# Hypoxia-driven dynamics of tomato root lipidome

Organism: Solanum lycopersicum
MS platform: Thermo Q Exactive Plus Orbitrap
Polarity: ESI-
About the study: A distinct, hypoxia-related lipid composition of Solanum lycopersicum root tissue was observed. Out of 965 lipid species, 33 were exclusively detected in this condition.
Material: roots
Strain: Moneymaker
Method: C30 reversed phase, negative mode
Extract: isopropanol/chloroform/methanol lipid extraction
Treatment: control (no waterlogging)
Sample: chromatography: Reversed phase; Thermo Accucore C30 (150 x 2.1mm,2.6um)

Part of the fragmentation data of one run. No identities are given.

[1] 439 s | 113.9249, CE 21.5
          mz    Rel. Int.
     113.925          100
      68.994           32
      69.998           29
      97.930           12
      70.001            4
      53.967            2

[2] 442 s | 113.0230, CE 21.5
          mz    Rel. Int.
      68.994          100

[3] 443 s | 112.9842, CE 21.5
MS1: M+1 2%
          mz    Rel. Int.
      68.994          100
     112.984           10

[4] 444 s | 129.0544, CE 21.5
          mz    Rel. Int.
      99.925          100
      85.028           86
      97.931           42
      71.026           38

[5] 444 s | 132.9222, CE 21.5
          mz    Rel. Int.
     115.919          100
     132.922           20
     100.932            6
     116.920            4

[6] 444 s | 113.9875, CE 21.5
          mz    Rel. Int.
      68.994          100
      69.998           90
      97.930           40
      70.052           33
      70.047           17
     113.988           16
      53.031            6
      58.960            4

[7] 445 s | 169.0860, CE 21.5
          mz    Rel. Int.
     125.096          100
     169.086           50
      71.049           10
     125.060            9
      78.970            8
     121.868            8
     138.182            7
      59.899            7

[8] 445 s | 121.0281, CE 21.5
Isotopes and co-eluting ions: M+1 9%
          mz    Rel. Int.
     121.028          100
      71.043           19
      65.944            3

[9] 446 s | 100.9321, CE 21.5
          mz    Rel. Int.
     100.932          100
      65.058            1

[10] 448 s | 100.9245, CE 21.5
          mz    Rel. Int.
     100.925          100
      83.929            1

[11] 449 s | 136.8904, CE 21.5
          mz    Rel. Int.
     136.890          100
      93.033            6
      93.044            6
      70.929            3
      79.073            3
     110.018            3
      63.974            3

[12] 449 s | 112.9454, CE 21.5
          mz    Rel. Int.
      68.994          100

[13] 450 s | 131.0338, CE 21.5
          mz    Rel. Int.
     113.925          100
      99.924           65
      87.044           37
     131.034           22
      85.064           18

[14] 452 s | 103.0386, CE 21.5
          mz    Rel. Int.
      57.033          100
     100.925           92
     103.039           45
      59.049           22
      99.924           16

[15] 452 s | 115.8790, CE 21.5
          mz    Rel. Int.
      99.924          100

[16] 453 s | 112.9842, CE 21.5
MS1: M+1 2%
          mz    Rel. Int.
      68.994          100
     112.984           11

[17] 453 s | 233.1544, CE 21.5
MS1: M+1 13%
          mz    Rel. Int.
     233.154          100
      70.856           11
      70.607            2
      65.428            2
      65.446            2
     200.590            2
     212.151            2
      55.449            2
     164.576            1
      50.509            1

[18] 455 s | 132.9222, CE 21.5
          mz    Rel. Int.
     115.919          100
     132.922           21
     100.932            7
     116.919            5

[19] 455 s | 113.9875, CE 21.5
          mz    Rel. Int.
      68.994          100
      69.998           70
      97.930           26
     113.988           20
     100.941            4

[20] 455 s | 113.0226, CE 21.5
          mz    Rel. Int.
      68.994          100

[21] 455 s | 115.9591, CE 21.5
          mz    Rel. Int.
      99.924          100

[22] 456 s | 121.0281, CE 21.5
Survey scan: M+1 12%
          mz    Rel. Int.
     121.028          100
      70.048           22
      70.052           12
      57.023            3

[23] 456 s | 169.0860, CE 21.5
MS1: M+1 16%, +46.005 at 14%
          mz    Rel. Int.
     125.096          100
     169.086           33
      71.049           10
     140.064            6

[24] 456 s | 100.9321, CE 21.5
          mz    Rel. Int.
     100.932          100
     100.925           42
      99.924           37
     100.896            1
     100.965            1
     100.958            1

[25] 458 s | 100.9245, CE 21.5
          mz    Rel. Int.
     100.932          100
     100.925           37
      99.924           36
     100.964            1
     101.023            1
     100.898            1

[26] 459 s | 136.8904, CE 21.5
          mz    Rel. Int.
     136.890          100
      93.033           11
     106.117            4
      93.044            4
      58.952            4

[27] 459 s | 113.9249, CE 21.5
          mz    Rel. Int.
     113.925          100
      68.994           38
      69.998           38
      97.930           11
      70.932            9
     110.979            2

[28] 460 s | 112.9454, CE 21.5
          mz    Rel. Int.
      68.994          100

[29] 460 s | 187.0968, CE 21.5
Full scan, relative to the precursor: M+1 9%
          mz    Rel. Int.
     187.097          100
     125.096           43
     159.893           16
     113.925           16
     158.892           12
     143.898           11
      97.930            5
     142.898            3
      54.928            3
      58.935            3
     180.968            3

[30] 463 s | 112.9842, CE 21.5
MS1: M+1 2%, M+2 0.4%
          mz    Rel. Int.
      68.994          100
     112.984           10

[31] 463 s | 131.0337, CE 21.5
          mz    Rel. Int.
     113.925          100
      99.924           66
      87.043           39
     131.034           14
      93.919           11
      59.012            9

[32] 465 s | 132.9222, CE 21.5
          mz    Rel. Int.
     115.919          100
     132.922           19
     100.932            6
     116.920            4

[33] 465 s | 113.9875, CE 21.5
          mz    Rel. Int.
      68.994          100
      69.998           92
      97.930           31
     113.987           18
      59.069            5

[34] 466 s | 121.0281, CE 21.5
          mz    Rel. Int.
     121.028          100
      70.049           39
      52.046            3
      94.028            3

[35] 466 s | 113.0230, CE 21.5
          mz    Rel. Int.
      68.994          100

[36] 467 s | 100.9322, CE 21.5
          mz    Rel. Int.
     100.932          100
      83.929            1
      62.056            1

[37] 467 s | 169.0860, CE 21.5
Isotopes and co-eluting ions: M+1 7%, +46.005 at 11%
          mz    Rel. Int.
     125.096          100
     169.086           34
      71.049           11
     125.060            8

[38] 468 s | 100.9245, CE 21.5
          mz    Rel. Int.
     100.925          100
      52.984            1

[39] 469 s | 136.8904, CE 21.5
          mz    Rel. Int.
     136.890          100
      93.044            7
      93.033            7

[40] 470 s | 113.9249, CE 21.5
          mz    Rel. Int.
     113.925          100
      68.994           41
      69.998           36
      97.930            8
      70.936            5
      70.931            5
      58.907            2

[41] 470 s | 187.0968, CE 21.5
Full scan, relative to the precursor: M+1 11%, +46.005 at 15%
          mz    Rel. Int.
     187.097          100
     125.096           46
     159.893           17
     158.892           14
     113.925           11
     143.897            8
      99.924            7
      98.938            7
     142.897            6
     148.879            4
     142.927            4
     154.991            4
      64.941            4
      68.939            3

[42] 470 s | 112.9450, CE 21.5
          mz    Rel. Int.
      68.994          100

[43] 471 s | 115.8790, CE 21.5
          mz    Rel. Int.
      99.924          100
      69.608           32
     115.880            7

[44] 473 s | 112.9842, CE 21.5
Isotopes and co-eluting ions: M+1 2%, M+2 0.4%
          mz    Rel. Int.
      68.994          100
     112.984            9

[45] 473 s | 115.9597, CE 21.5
          mz    Rel. Int.
      99.924          100

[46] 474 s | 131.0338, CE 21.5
          mz    Rel. Int.
     113.925          100
      99.924           65
      87.044           19
      85.064           14
      70.938            8
     131.033            8

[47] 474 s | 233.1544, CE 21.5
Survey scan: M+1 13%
          mz    Rel. Int.
     233.154          100
      69.672           26
      96.372            2
     226.794            2
     138.760            2
      51.330            2
      95.113            2
      58.868            2
      84.287            2
     107.185            2
      67.707            2
      65.786            2

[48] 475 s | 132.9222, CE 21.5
          mz    Rel. Int.
     115.919          100
     132.922           20
     100.932            5
     116.919            4

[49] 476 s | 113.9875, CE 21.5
          mz    Rel. Int.
      68.994          100
      69.998           86
      97.930           30
     113.988           18

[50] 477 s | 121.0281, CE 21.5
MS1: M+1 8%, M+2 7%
          mz    Rel. Int.
     121.028          100
      70.050           32
      70.045            7

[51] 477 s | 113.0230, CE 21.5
          mz    Rel. Int.
      68.994          100

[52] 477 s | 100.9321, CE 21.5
          mz    Rel. Int.
     100.932          100
      91.122            1

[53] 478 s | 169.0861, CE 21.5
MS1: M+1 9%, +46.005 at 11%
          mz    Rel. Int.
     125.096          100
     169.086           35
     125.060           12
      71.049            7

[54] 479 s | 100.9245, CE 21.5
          mz    Rel. Int.
     100.932          100
     100.925           38
      99.924           34
     100.964            1

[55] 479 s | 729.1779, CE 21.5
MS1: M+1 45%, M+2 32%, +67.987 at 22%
          mz    Rel. Int.
     165.040          100
      91.020           35
     239.060           21
     223.028           12
     389.924           10
      63.937            9
      72.052            8

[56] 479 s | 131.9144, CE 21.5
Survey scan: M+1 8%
          mz    Rel. Int.
     115.919          100
      99.924           13
     100.932            6
      71.221            5

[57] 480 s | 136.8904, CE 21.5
          mz    Rel. Int.
     136.890          100
      93.033            7
      51.901            3

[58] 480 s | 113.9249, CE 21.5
          mz    Rel. Int.
     113.925          100
      68.994           48
      69.998           42
      97.930           10

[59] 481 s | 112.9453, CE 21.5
          mz    Rel. Int.
      68.994          100

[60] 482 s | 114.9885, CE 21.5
          mz    Rel. Int.
      99.924          100
      68.994           21
      97.930           10

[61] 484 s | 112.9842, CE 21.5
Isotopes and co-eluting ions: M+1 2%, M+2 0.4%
          mz    Rel. Int.
      68.994          100
     112.984           10

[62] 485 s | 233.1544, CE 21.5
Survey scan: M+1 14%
          mz    Rel. Int.
     233.154          100
      70.040           14
      70.044            5
      83.048            3
      91.944            2
      59.911            2
     161.897            2

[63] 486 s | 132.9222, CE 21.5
          mz    Rel. Int.
     115.919          100
     132.922           22
     100.932            7
     116.920            4

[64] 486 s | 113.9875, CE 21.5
          mz    Rel. Int.
      68.994          100
      69.998           89
      97.930           22
     113.988           16

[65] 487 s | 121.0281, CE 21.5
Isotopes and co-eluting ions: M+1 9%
          mz    Rel. Int.
     121.028          100
      71.221           14
      71.225            5
      71.217            4
      68.792            4
      91.540            3
      54.242            3
      71.215            3
      59.807            3

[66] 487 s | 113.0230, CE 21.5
          mz    Rel. Int.
      68.994          100

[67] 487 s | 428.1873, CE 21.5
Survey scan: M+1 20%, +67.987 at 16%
          mz    Rel. Int.
     383.188          100
      99.924           50
     144.922           43
     115.919           28
     100.932           11
      78.084            8
     412.718            8
      51.007            7
     121.066            7
      61.029            7
     141.138            7

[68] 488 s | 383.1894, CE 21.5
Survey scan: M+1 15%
          mz    Rel. Int.
     383.189          100
     116.927            6
     226.858            2
     185.164            1
     238.131            1
      82.983            1

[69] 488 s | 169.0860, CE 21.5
          mz    Rel. Int.
     125.096          100
     169.086           32
      71.044           27
      71.040            9
      71.049            8
      52.040            6

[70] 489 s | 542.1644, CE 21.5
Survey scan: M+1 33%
          mz    Rel. Int.
      99.924          100
     200.858           91
     199.850           64
     383.190           40
     158.974           17
     258.901           14
     209.771           13
     177.907           13
      60.964           12

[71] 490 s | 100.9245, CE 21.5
          mz    Rel. Int.
     100.925          100
      96.856            2

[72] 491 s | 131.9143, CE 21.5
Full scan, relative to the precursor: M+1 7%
          mz    Rel. Int.
     115.919          100
      99.924           12
     100.932            5

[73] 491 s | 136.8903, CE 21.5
          mz    Rel. Int.
     136.890          100
      93.033            8
      93.044            2
      77.984            2
      95.107            2

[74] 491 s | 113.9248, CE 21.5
          mz    Rel. Int.
     113.925          100
      68.994           54
      69.998           49
      97.930           11

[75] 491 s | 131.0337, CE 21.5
          mz    Rel. Int.
     113.925          100
      99.924           41
      87.044           27
     131.034           10
      85.064            9
     115.952            8
      71.995            6

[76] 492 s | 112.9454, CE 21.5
          mz    Rel. Int.
      68.994          100

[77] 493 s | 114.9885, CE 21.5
          mz    Rel. Int.
      99.924          100
      68.994           19
      97.930           10

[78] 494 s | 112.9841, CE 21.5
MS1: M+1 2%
          mz    Rel. Int.
      68.994          100
     112.984           10

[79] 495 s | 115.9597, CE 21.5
          mz    Rel. Int.
      99.924          100

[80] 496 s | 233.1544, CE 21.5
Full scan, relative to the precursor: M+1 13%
          mz    Rel. Int.
     233.154          100
      83.049            2
      68.951            2
      73.897            2
     136.846            2

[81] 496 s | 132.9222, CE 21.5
          mz    Rel. Int.
     115.919          100
     132.922           21
     100.932            8
     116.920            5

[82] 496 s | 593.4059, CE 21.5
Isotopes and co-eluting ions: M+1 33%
          mz    Rel. Int.
     108.913          100
     375.307           85
      60.022           79
      86.967           78
      93.871           75

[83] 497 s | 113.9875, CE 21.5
          mz    Rel. Int.
      68.994          100
      69.998           81
      97.930           21
     113.988           19

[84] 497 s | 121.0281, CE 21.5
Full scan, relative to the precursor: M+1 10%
          mz    Rel. Int.
     121.028          100
      70.627           15
      70.623           11
      88.661            4
      74.613            3
      85.789            3

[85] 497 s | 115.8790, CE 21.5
          mz    Rel. Int.
      99.924          100
     115.880            6

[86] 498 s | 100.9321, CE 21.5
          mz    Rel. Int.
     100.932          100
      83.930            1

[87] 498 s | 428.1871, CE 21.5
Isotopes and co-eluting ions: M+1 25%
          mz    Rel. Int.
     383.189          100
      99.924           52
     144.922           41
     115.919           36
      70.049           33
     100.932           13

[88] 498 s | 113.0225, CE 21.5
          mz    Rel. Int.
      68.994          100

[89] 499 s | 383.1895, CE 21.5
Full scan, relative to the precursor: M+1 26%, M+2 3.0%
          mz    Rel. Int.
     383.189          100
     116.927            6
     234.011            1
      99.925            1

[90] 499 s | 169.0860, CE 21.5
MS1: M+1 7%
          mz    Rel. Int.
     125.096          100
     169.086           39
      71.049           11
      72.002            7
     163.809            6

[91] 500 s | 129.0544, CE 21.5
          mz    Rel. Int.
      71.221          100
      71.224           69
      85.028           56
      99.924           40
      97.226           31
      87.175           28
      57.496           26
      65.741           25
